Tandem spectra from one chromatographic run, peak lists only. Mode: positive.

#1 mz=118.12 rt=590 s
• 58.0654   999
• 59.0734   583

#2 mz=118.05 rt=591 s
• 58.0656   999
• 59.0731   613

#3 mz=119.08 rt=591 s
• 58.0656   703
• 59.0687   999
• 59.0730   406
• 60.0766   644

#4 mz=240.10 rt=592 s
• 58.0655   143
• 59.0687   105
• 87.9453   119
• 120.0664   222
• 121.0684   256
• 152.0800   203
• 181.0709   151
• 189.8797   208
• 223.0676   999

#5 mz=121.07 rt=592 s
• 58.0656   348
• 59.0688   999
• 61.0398   561
• 103.0583   54
• 104.0659   106
• 121.0684   590

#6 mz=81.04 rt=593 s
• 53.9978   296
• 54.0343   999
• 61.9110   33

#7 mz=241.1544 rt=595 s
• 56.9651   9
• 58.0653   303
• 70.0651   68
• 72.0810   5
• 84.0811   149
• 98.0601   6
• 98.0969   17
• 100.1124   6
• 115.9051   6
• 116.9969   5
• 125.1063   7
• 128.1070   32
• 135.0082   10
• 136.0874   7
• 144.1012   7
• 168.1009   11
• 196.0965   55
• 206.2376   5
• 241.1531   999

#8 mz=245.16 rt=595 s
• 70.0650   547
• 71.0492   136
• 71.0606   333
• 74.0238   47
• 77.0865   30
• 81.0827   29
• 88.0871   54
• 93.1228   30
• 109.0385   32
• 114.0657   46
• 114.0911   45
• 115.0870   194
• 116.0710   163
• 121.9986   33
• 125.1077   45
• 126.0661   174
• 157.0962   127
• 158.0813   220
• 175.1076   64
• 214.1170   80
• 245.1595   999

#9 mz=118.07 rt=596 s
• 58.0656   999
• 59.0731   584

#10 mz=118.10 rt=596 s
• 58.0656   999
• 59.0731   590

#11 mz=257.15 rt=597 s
• 74.0964   147
• 114.0887   41
• 140.0679   999
• 144.1028   10
• 150.0252   10
• 212.0946   101

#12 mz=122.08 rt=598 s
• 58.0655   303
• 60.0721   16
• 60.8930   11
• 61.0398   999
• 62.0369   409
• 62.0434   591
• 78.9239   11

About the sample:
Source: Homo sapiens
Mass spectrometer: Q Exactive
Material: urine
Clinical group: resistant hypertension patients
Smoking: NonSmoker
Method: pHILIC, Q Exactive, positive mode MS/MS
Extract: chloroform/methanol/water (1:3:1)
Title: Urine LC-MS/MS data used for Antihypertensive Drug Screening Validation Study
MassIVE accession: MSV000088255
